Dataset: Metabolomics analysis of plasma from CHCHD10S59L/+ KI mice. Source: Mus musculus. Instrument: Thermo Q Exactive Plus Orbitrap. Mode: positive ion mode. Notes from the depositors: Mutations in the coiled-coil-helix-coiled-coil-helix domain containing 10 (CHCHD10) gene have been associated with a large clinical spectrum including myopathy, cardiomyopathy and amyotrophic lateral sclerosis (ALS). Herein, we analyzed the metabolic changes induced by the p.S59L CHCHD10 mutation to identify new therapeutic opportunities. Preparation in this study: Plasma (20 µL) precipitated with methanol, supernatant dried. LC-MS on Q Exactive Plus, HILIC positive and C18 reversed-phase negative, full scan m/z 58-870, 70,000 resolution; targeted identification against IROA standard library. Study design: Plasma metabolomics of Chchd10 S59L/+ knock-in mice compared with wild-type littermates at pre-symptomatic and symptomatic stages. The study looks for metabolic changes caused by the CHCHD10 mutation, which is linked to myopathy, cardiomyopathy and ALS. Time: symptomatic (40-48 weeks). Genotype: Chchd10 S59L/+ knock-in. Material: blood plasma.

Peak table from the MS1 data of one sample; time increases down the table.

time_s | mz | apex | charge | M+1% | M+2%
86 | 341.235 | 4.2e5 | - | - | -
86 | 72.082 | 3.3e5 | - | - | -
87 | 361.211 | 2.1e6 | - | - | -
87 | 233.186 | 1.5e6 | - | - | -
87 | 130.025 | 6.1e5 | - | - | -
87 | 237.170 | 4.9e5 | - | - | -
87 | 144.982 | 3.1e5 | - | - | -
87 | 299.234 | 6.5e5 | - | - | -
87 | 283.130 | 5.5e5 | - | - | -
87 | 349.211 | 2.0e6 | 1 | 21 | -
87 | 88.076 | 1.4e6 | - | - | -
87 | 365.185 | 5.0e5 | - | - | -
87 | 309.218 | 2.0e6 | 1 | 20 | -
87 | 168.102 | 9.6e5 | - | - | -
87 | 69.071 | 4.6e5 | - | - | -
87 | 319.200 | 3.8e5 | - | - | -
88 | 310.202 | 5.7e5 | - | - | -
88 | 292.192 | 4.2e5 | - | - | -
88 | 365.242 | 1.5e6 | - | - | -
88 | 298.222 | 1.1e6 | 1 | 14 | -
88 | 104.046 | 3.4e5 | - | - | -
89 | 344.264 | 1.4e6 | - | - | -
89 | 257.267 | 3.9e5 | - | - | -
89 | 81.071 | 2.2e6 | - | - | -
89 | 174.113 | 1.5e6 | - | - | -
89 | 803.301 | 9.0e5 | 1 | 56 | 22
89 | 125.060 | 4.6e5 | - | - | -
89 | 83.050 | 3.4e5 | - | - | -
89 | 142.087 | 6.9e5 | - | - | -
89 | 130.066 | 3.5e5 | - | - | -
89 | 150.092 | 3.1e5 | - | - | -
89 | 315.192 | 1.0e6 | - | - | -
89 | 247.108 | 7.8e5 | - | - | -
89 | 131.050 | 5.9e5 | - | - | -
89 | 201.103 | 5.1e5 | - | - | -
89 | 232.155 | 3.2e5 | - | - | -
90 | 223.989 | 4.3e5 | - | - | -
90 | 265.165 | 6.9e5 | - | - | -
90 | 619.188 | 4.1e5 | - | - | -
90 | 632.173 | 4.1e5 | - | - | -
90 | 188.071 | 3.8e5 | - | - | -
90 | 147.085 | 4.7e5 | - | - | -
90 | 297.145 | 4.5e5 | - | - | -
90 | 233.093 | 3.9e5 | - | - | -
90 | 192.048 | 3.1e5 | - | - | -
90 | 614.183 | 1.5e6 | 1 | 37 | -
90 | 795.238 | 6.1e5 | 1 | 43 | -
90 | 666.491 | 3.0e5 | 2 | 67 | -
91 | 254.058 | 1.1e6 | - | - | -
91 | 661.176 | 5.4e5 | 1 | 38 | -
91 | 775.306 | 7.4e5 | - | - | -
91 | 256.056 | 3.1e5 | - | - | -
92 | 194.082 | 7.2e5 | - | - | -
92 | 120.081 | 5.9e5 | - | - | -
92 | 746.547 | 5.3e5 | 2 | 59 | -
92 | 325.404 | 4.5e5 | - | - | -
92 | 775.568 | 3.5e5 | - | - | -
92 | 269.187 | 3.1e5 | - | - | -
92 | 776.308 | 3.7e5 | - | - | -
93 | 177.047 | 8.9e5 | - | - | -
93 | 398.339 | 5.0e5 | - | - | -
93 | 546.311 | 4.8e5 | - | - | -
93 | 121.029 | 4.8e5 | - | - | -
93 | 95.086 | 2.2e6 | - | - | -
93 | 409.190 | 6.3e5 | - | - | -
93 | 384.306 | 4.6e5 | - | - | -
93 | 204.058 | 4.0e5 | - | - | -
93 | 532.331 | 3.7e5 | - | - | -
93 | 385.271 | 3.6e5 | - | - | -
93 | 295.239 | 7.1e5 | - | - | -
93 | 208.097 | 4.2e5 | - | - | -
93 | 207.123 | 3.3e5 | - | - | -
93 | 179.044 | 3.3e5 | - | - | -
93 | 601.441 | 3.0e5 | - | - | -
93 | 347.125 | 5.9e5 | - | - | -
93 | 172.097 | 4.8e5 | - | - | -
94 | 250.217 | 5.5e5 | - | - | -
94 | 209.093 | 3.7e5 | - | - | -
94 | 246.134 | 1.0e6 | 1 | 16 | -
94 | 195.077 | 5.7e5 | - | - | -
94 | 688.505 | 4.3e5 | 2 | 69 | -
94 | 301.213 | 2.0e6 | 1 | 18 | -
94 | 251.103 | 1.0e6 | 1 | 15 | -
94 | 174.055 | 9.4e5 | - | - | -
94 | 200.128 | 5.9e5 | - | - | -
94 | 256.155 | 5.1e5 | - | - | -
94 | 128.951 | 3.8e5 | - | - | -
94 | 659.484 | 3.7e5 | 2 | 88 | -
94 | 238.144 | 3.6e5 | - | - | -
94 | 154.991 | 3.0e5 | - | - | -
95 | 167.071 | 6.9e5 | - | - | -
95 | 127.051 | 5.6e5 | - | - | -
95 | 349.177 | 4.0e5 | - | - | -
95 | 827.104 | 3.1e5 | - | - | -
95 | 383.266 | 3.0e5 | - | - | -
95 | 106.087 | 1.8e6 | - | - | -
95 | 184.097 | 1.6e6 | 1 | 14 | -
95 | 169.978 | 5.2e5 | - | - | -
95 | 757.295 | 4.4e5 | 1 | 57 | -
95 | 258.186 | 4.0e5 | - | - | -
95 | 388.134 | 1.4e6 | - | - | -
95 | 67.055 | 1.0e6 | - | - | -
95 | 387.141 | 8.3e5 | - | - | -
95 | 280.192 | 3.2e5 | - | - | -
95 | 301.177 | 1.6e6 | 1 | 21 | -
95 | 202.108 | 1.3e6 | - | - | -
95 | 357.295 | 7.0e5 | - | - | -
95 | 113.964 | 4.3e5 | - | - | -
96 | 223.053 | 6.5e5 | - | - | -
96 | 207.102 | 5.0e5 | - | - | -
96 | 351.227 | 3.9e5 | - | - | -
96 | 768.561 | 3.9e5 | 2 | 82 | -
96 | 295.109 | 8.9e5 | 1 | 21 | -
96 | 384.287 | 5.4e5 | - | - | -
96 | 374.209 | 4.3e5 | - | - | -
96 | 379.222 | 4.3e5 | - | - | -
96 | 630.464 | 3.7e5 | - | - | -
97 | 128.107 | 8.2e5 | - | - | -
97 | 239.140 | 5.2e5 | - | - | -
97 | 342.276 | 5.0e5 | - | - | -
97 | 267.135 | 4.5e5 | - | - | -
97 | 270.171 | 3.9e5 | - | - | -
97 | 739.540 | 3.4e5 | 1 | 46 | -
97 | 710.519 | 3.3e5 | 2 | 75 | -
97 | 224.129 | 9.2e5 | 1 | 16 | -
97 | 97.040 | 8.8e5 | - | - | -
97 | 129.091 | 5.7e5 | - | - | -
97 | 325.223 | 5.5e5 | - | - | -
97 | 225.113 | 5.2e5 | - | - | -
97 | 146.118 | 1.7e6 | - | - | -
97 | 111.081 | 9.3e5 | - | - | -
97 | 372.287 | 8.0e5 | 1 | 29 | -
97 | 251.150 | 4.1e5 | - | - | -
97 | 195.123 | 3.9e5 | - | - | -
97 | 189.091 | 3.8e5 | - | - | -
97 | 371.255 | 3.5e5 | - | - | -
97 | 681.497 | 3.1e5 | 2 | 80 | -
98 | 226.081 | 3.5e5 | - | - | -
98 | 388.318 | 8.1e5 | - | - | -
98 | 233.186 | 3.8e5 | - | - | -
98 | 334.120 | 7.7e5 | - | - | -
98 | 255.171 | 4.9e5 | - | - | -
98 | 252.079 | 3.0e5 | - | - | -
98 | 171.121 | 9.0e5 | - | - | -
99 | 224.084 | 1.2e6 | - | - | -
99 | 139.112 | 4.6e5 | - | - | -
99 | 267.181 | 3.8e5 | - | - | -
99 | 152.107 | 1.2e6 | - | - | -
99 | 402.298 | 7.5e5 | - | - | -
99 | 138.128 | 7.2e5 | - | - | -
99 | 283.202 | 7.1e5 | 1 | 20 | -
99 | 156.139 | 7.0e5 | - | - | -
99 | 149.101 | 6.3e5 | - | - | -
99 | 240.160 | 6.2e5 | - | - | -
99 | 295.203 | 5.3e5 | 1 | 31 | -
99 | 207.058 | 4.5e5 | - | - | -
99 | 135.081 | 2.1e6 | 1 | 12 | -
99 | 313.213 | 1.5e6 | 1 | 18 | -
99 | 386.303 | 1.4e6 | 1 | 18 | -
99 | 379.216 | 9.4e5 | 1 | 27 | 38
99 | 464.350 | 8.7e5 | - | - | -
99 | 337.213 | 6.6e5 | - | - | -
99 | 359.255 | 6.2e5 | - | - | -
99 | 340.213 | 5.8e5 | - | - | -
99 | 305.223 | 5.3e5 | - | - | -
99 | 311.198 | 4.7e5 | - | - | -
99 | 383.255 | 4.7e5 | - | - | -
99 | 374.303 | 4.3e5 | - | - | -
99 | 125.016 | 4.3e5 | - | - | -
99 | 289.181 | 4.1e5 | - | - | -
99 | 454.365 | 3.5e5 | - | - | -
100 | 306.207 | 1.3e6 | - | - | -
100 | 147.056 | 8.9e5 | - | - | -
100 | 321.218 | 6.3e5 | - | - | -
100 | 333.149 | 5.8e5 | - | - | -
100 | 237.160 | 5.6e5 | - | - | -
100 | 225.088 | 5.0e5 | - | - | -
100 | 494.360 | 3.9e5 | - | - | -
100 | 258.134 | 3.5e5 | - | - | -
100 | 170.082 | 3.1e5 | - | - | -
100 | 335.197 | 1.6e6 | 1 | 22 | -
100 | 343.224 | 6.5e5 | - | - | -
100 | 239.103 | 6.1e5 | - | - | -
100 | 269.187 | 3.4e5 | - | - | -
100 | 206.139 | 3.1e5 | - | - | -
100 | 158.154 | 6.1e5 | - | - | -
100 | 166.123 | 5.3e5 | - | - | -
100 | 175.087 | 2.2e6 | - | - | -
100 | 225.160 | 6.8e5 | - | - | -
100 | 130.066 | 4.0e5 | - | - | -
100 | 111.056 | 3.0e5 | - | - | -
101 | 192.069 | 5.0e5 | - | - | -
101 | 315.229 | 3.9e5 | - | - | -
101 | 245.077 | 3.9e5 | - | - | -
101 | 252.160 | 3.4e5 | - | - | -
101 | 243.102 | 3.0e5 | - | - | -
101 | 74.097 | 1.4e6 | - | - | -
101 | 132.045 | 4.9e5 | - | - | -
101 | 211.097 | 4.2e5 | - | - | -
101 | 436.162 | 2.0e6 | 1 | 22 | -
101 | 287.161 | 6.9e5 | 1 | 18 | -
101 | 129.066 | 5.9e5 | - | - | -
101 | 175.076 | 5.8e5 | - | - | -
101 | 158.060 | 5.0e5 | - | - | -
101 | 309.182 | 3.1e5 | - | - | -
101 | 215.176 | 8.1e5 | - | - | -
101 | 149.097 | 6.8e5 | - | - | -
101 | 151.006 | 6.5e5 | - | - | -
101 | 311.103 | 6.1e5 | - | - | -
101 | 193.086 | 5.5e5 | - | - | -
101 | 165.091 | 5.1e5 | - | - | -
101 | 255.044 | 4.7e5 | - | - | -
101 | 124.053 | 4.4e5 | - | - | -
101 | 147.092 | 3.5e5 | - | - | -
101 | 250.094 | 3.2e5 | - | - | -
102 | 223.145 | 1.0e6 | - | - | -
102 | 112.076 | 7.4e5 | - | - | -
102 | 162.055 | 6.8e5 | - | - | -
102 | 147.081 | 5.4e5 | - | - | -
102 | 132.066 | 4.9e5 | - | - | -
102 | 347.125 | 4.8e5 | - | - | -
102 | 76.040 | 3.3e5 | - | - | -
102 | 147.077 | 3.2e5 | - | - | -
102 | 114.056 | 9.6e5 | - | - | -
102 | 149.108 | 5.3e5 | - | - | -
102 | 246.134 | 1.0e6 | 1 | 15 | -
102 | 351.192 | 5.1e5 | 1 | 28 | -
102 | 206.118 | 4.8e5 | - | - | -
103 | 204.124 | 8.9e5 | - | - | -
103 | 218.139 | 8.8e5 | - | - | -
104 | 355.224 | 1.3e6 | 1 | 22 | -
104 | 298.098 | 9.8e5 | - | - | -
104 | 279.081 | 5.2e5 | - | - | -
104 | 116.046 | 2.1e6 | - | - | -
104 | 102.056 | 5.3e5 | - | - | -
104 | 121.065 | 4.1e5 | - | - | -
104 | 123.081 | 1.1e6 | - | - | -
104 | 138.092 | 5.0e5 | - | - | -
105 | 168.102 | 1.1e6 | 1 | 12 | -
105 | 151.076 | 9.5e5 | - | - | -
105 | 214.083 | 3.3e5 | - | - | -
105 | 259.108 | 2.0e6 | 1 | 17 | -
105 | 194.118 | 5.1e5 | - | - | -
105 | 140.079 | 3.6e5 | - | - | -
105 | 319.170 | 3.1e5 | - | - | -
106 | 134.064 | 3.6e5 | - | - | -
106 | 187.145 | 1.3e6 | - | - | -
106 | 199.181 | 6.0e5 | 1 | 14 | -
106 | 89.060 | 3.1e5 | - | - | -
107 | 151.097 | 1.2e6 | 1 | 9 | -
107 | 157.086 | 1.8e6 | - | - | -
107 | 111.092 | 3.0e5 | - | - | -
108 | 273.145 | 8.2e5 | - | - | -
108 | 775.306 | 3.1e5 | 1 | 49 | -
109 | 126.055 | 3.9e5 | - | - | -
109 | 162.076 | 1.1e6 | 1 | 7 | -
109 | 759.517 | 4.2e5 | 1 | 56 | 17
109 | 266.114 | 7.3e5 | - | - | -
110 | 183.077 | 4.6e5 | 1 | 13 | -
111 | 195.077 | 3.6e5 | - | - | -
112 | 90.056 | 1.2e6 | 1 | 4 | -
112 | 340.048 | 2.3e6 | - | - | -
112 | 713.070 | 1.6e6 | - | - | -
112 | 336.054 | 1.5e6 | - | - | -
112 | 448.052 | 1.5e6 | - | - | -
112 | 133.061 | 1.4e6 | - | - | -
112 | 711.073 | 1.4e6 | - | - | -
112 | 715.067 | 1.3e6 | - | - | -
112 | 177.044 | 1.3e6 | - | - | -
112 | 342.045 | 1.1e6 | - | - | -
112 | 393.052 | 8.4e5 | - | - | -
112 | 285.048 | 8.3e5 | - | - | -
112 | 389.058 | 4.0e5 | - | - | -
112 | 269.096 | 7.1e5 | 1 | 14 | -
113 | 121.040 | 1.4e6 | 1 | 7 | -
113 | 179.041 | 1.2e6 | - | - | -
113 | 391.055 | 7.8e5 | - | - | -
113 | 139.051 | 7.5e5 | 1 | 8 | -
113 | 442.061 | 8.8e5 | - | - | -
114 | 61.035 | 3.3e5 | - | - | -
114 | 444.058 | 2.1e6 | - | - | -
114 | 709.076 | 6.9e5 | - | - | -
114 | 719.061 | 3.1e5 | - | - | -
114 | 251.122 | 1.7e6 | 1 | 16 | 4
114 | 220.097 | 1.4e6 | 1 | 12 | -
114 | 205.134 | 4.7e5 | - | - | -
115 | 283.051 | 5.8e5 | - | - | -
115 | 181.038 | 4.1e5 | - | - | -
115 | 499.059 | 1.5e6 | - | - | -
115 | 497.061 | 1.3e6 | - | - | -
115 | 501.056 | 1.1e6 | - | - | -
115 | 717.064 | 8.7e5 | 1 | 6 | -
115 | 450.049 | 7.2e5 | - | - | -
115 | 61.036 | 6.5e5 | - | - | -
115 | 503.053 | 6.3e5 | - | - | -
115 | 287.045 | 5.9e5 | - | - | -
115 | 395.049 | 5.1e5 | - | - | -
115 | 495.064 | 4.7e5 | - | - | -
115 | 61.046 | 8.5e5 | - | - | -
115 | 267.117 | 3.3e5 | - | - | -
116 | 102.067 | 8.9e5 | - | - | -
116 | 62.038 | 9.9e5 | - | - | -
116 | 309.113 | 3.2e5 | - | - | -
117 | 130.062 | 1.4e6 | - | - | -
117 | 230.139 | 4.8e5 | - | - | -
117 | 87.056 | 4.4e5 | - | - | -
117 | 249.070 | 3.0e5 | - | - | -
117 | 62.044 | 1.5e6 | - | - | -
117 | 113.035 | 4.5e5 | - | - | -
117 | 461.134 | 4.2e5 | 1 | 22 | 33
117 | 270.054 | 3.3e5 | - | - | -
117 | 268.074 | 3.1e5 | - | - | -
118 | 343.116 | 5.2e5 | - | - | -
118 | 138.055 | 4.3e5 | - | - | -
118 | 223.053 | 2.3e6 | 1 | 15 | 33
118 | 402.133 | 1.8e6 | 1 | 20 | 28
118 | 246.134 | 7.3e5 | - | - | -
118 | 177.047 | 7.1e5 | 1 | 18 | 27
118 | 253.094 | 6.4e5 | - | - | -
118 | 311.234 | 5.4e5 | - | - | -
118 | 245.078 | 4.1e5 | - | - | -
118 | 327.229 | 3.0e5 | - | - | -
118 | 286.177 | 1.9e6 | 1 | 15 | -
118 | 255.098 | 1.8e6 | 1 | 11 | -
118 | 320.138 | 1.4e6 | 1 | 14 | 31
118 | 191.107 | 1.3e6 | - | - | -
118 | 357.240 | 1.2e6 | 1 | 22 | -
118 | 205.042 | 8.4e5 | - | - | -
118 | 228.171 | 7.2e5 | 1 | 17 | -
118 | 319.203 | 4.5e5 | - | - | -
118 | 209.118 | 4.0e5 | - | - | -
118 | 340.261 | 3.6e5 | - | - | -
118 | 370.308 | 3.2e5 | - | - | -
118 | 173.101 | 3.2e5 | - | - | -
118 | 263.103 | 3.2e5 | - | - | -
119 | 185.165 | 1.3e6 | - | - | -
119 | 173.129 | 5.5e5 | - | - | -
119 | 168.139 | 4.6e5 | - | - | -
119 | 313.213 | 3.7e5 | - | - | -
119 | 154.098 | 3.6e5 | - | - | -
119 | 296.259 | 9.1e5 | 1 | 21 | -
119 | 204.124 | 3.3e5 | - | - | -
119 | 236.092 | 1.8e6 | 1 | 12 | -
119 | 339.229 | 9.3e5 | 1 | 21 | -
119 | 309.218 | 4.6e5 | - | - | -
119 | 323.234 | 3.9e5 | - | - | -
119 | 193.098 | 3.8e5 | - | - | -
119 | 422.155 | 3.3e5 | - | - | -
119 | 291.192 | 3.2e5 | - | - | -
120 | 83.061 | 1.1e6 | - | - | -
120 | 321.218 | 4.5e5 | 1 | 23 | -
120 | 323.198 | 4.2e5 | - | - | -
120 | 186.113 | 3.6e5 | - | - | -
120 | 156.102 | 8.8e5 | - | - | -
120 | 211.108 | 3.4e5 | - | - | -
120 | 431.099 | 5.5e5 | 1 | 26 | -
121 | 438.298 | 4.8e5 | 1 | 27 | -
121 | 334.087 | 3.4e5 | - | - | -
121 | 221.129 | 3.3e5 | - | - | -
121 | 358.214 | 4.2e5 | - | - | -
121 | 456.308 | 3.7e5 | - | - | -
121 | 285.084 | 5.9e5 | 1 | 15 | -
121 | 452.110 | 3.7e5 | 1 | 32 | -
121 | 336.229 | 8.0e5 | - | - | -
122 | 231.171 | 8.8e5 | 1 | 17 | -
122 | 133.076 | 6.7e5 | - | - | -
122 | 264.040 | 6.3e5 | - | - | -
122 | 326.253 | 5.0e5 | - | - | -
122 | 369.353 | 3.1e5 | - | - | -
122 | 233.150 | 3.6e5 | - | - | -
122 | 291.244 | 3.3e5 | - | - | -
122 | 247.014 | 8.8e5 | - | - | -
122 | 111.081 | 3.9e5 | - | - | -
123 | 88.076 | 1.6e6 | - | - | -
123 | 67.055 | 5.2e5 | - | - | -
123 | 81.071 | 3.7e5 | - | - | -
123 | 200.184 | 4.1e5 | - | - | -
123 | 173.118 | 9.5e5 | 1 | 14 | -
123 | 227.176 | 6.1e5 | 1 | 17 | -
123 | 118.066 | 7.3e5 | - | - | -
123 | 427.304 | 6.7e5 | - | - | -
124 | 143.082 | 5.3e5 | - | - | -
124 | 126.128 | 1.1e6 | 1 | 11 | -
124 | 198.132 | 1.0e6 | - | - | -
124 | 252.112 | 3.9e5 | - | - | -
124 | 216.162 | 3.2e5 | - | - | -
124 | 152.107 | 5.3e5 | - | - | -
124 | 156.110 | 3.5e5 | - | - | -
124 | 136.112 | 2.1e6 | 1 | 11 | -
124 | 119.086 | 1.5e6 | - | - | -
124 | 173.137 | 8.2e5 | - | - | -
124 | 153.139 | 3.2e5 | - | - | -
125 | 215.153 | 8.6e5 | - | - | -
125 | 110.105 | 4.2e5 | - | - | -
125 | 449.286 | 1.4e6 | 1 | 21 | -
125 | 259.130 | 9.8e5 | 1 | 17 | -
125 | 467.297 | 7.7e5 | 1 | 24 | -
125 | 210.090 | 4.1e5 | - | - | -
125 | 236.138 | 1.4e6 | - | - | -
125 | 95.086 | 1.2e6 | - | - | -
